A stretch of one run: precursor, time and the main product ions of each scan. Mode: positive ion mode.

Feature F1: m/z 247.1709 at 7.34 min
80.9481=11
107.0611=3
124.0870=100
125.0906=11
148.0860=4
163.9704=6
165.1119=5
166.1175=4
170.8667=3
189.1117=8
207.1402=8
230.1430=2
230.8899=2
247.1682=9

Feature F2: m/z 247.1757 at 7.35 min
80.9471=8
124.0876=100
125.0909=9
145.0610=4
145.9677=2
148.0854=4
162.9093=4
165.1147=17
166.1058=5
206.1432=8
207.1383=4

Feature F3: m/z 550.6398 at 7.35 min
80.9472=80
90.9750=42
142.9404=39
166.1297=44
218.9273=45
264.8535=51
294.2477=56
298.3550=100
306.1460=49
330.2489=39
353.8923=39
370.7990=46
502.9032=56
547.2656=44

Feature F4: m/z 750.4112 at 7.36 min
80.9479=9
85.0663=10
148.9330=10
303.1116=9
330.2839=11
364.8402=10
439.9791=12
494.8289=12
693.3625=9
694.3543=21
709.3755=100
710.3777=30
711.3896=35
712.3759=23

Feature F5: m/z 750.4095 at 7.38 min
216.9308=9
219.0948=20
331.1428=10
462.7709=8
474.1541=8
613.4670=8
653.3140=7
693.3489=25
694.3526=9
709.3785=100
710.3437=10
710.3856=39
711.3796=58
712.4135=10

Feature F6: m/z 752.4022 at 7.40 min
226.8885=9
268.8166=9
299.0240=11
337.0798=9
353.7897=11
389.2699=11
693.3506=26
694.3317=10
695.3539=16
709.3786=100
710.3869=60
711.3821=65
712.3832=34
713.3782=10

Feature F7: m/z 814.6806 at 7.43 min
124.9962=5
184.0727=100
185.0708=12
186.0794=5
210.8884=5
218.9262=6
407.7502=5
550.7648=5
562.8861=7
628.6127=6
811.6083=5
811.6646=9
812.6858=5
814.6862=16

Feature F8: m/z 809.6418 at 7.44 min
146.9818=13
161.0783=6
184.0731=100
216.9222=6
294.8714=6
442.8718=9
536.8637=6
624.7676=7
626.5833=9
627.5858=10
744.4901=6
750.5781=9
751.5707=6
809.6486=11

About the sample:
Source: Homo sapiens
Instrument: maXis
Preparation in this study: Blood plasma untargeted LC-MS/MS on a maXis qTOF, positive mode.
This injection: material: blood plasma; clinical group: before antibiotics; treatment: probe drugs (omeprazole, dextromethorphan, caffeine, midazolam); time: 300 min after dosing; method: LC-MS/MS positive mode maXis
Data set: INN - Drug Metabolism Blood
Tags: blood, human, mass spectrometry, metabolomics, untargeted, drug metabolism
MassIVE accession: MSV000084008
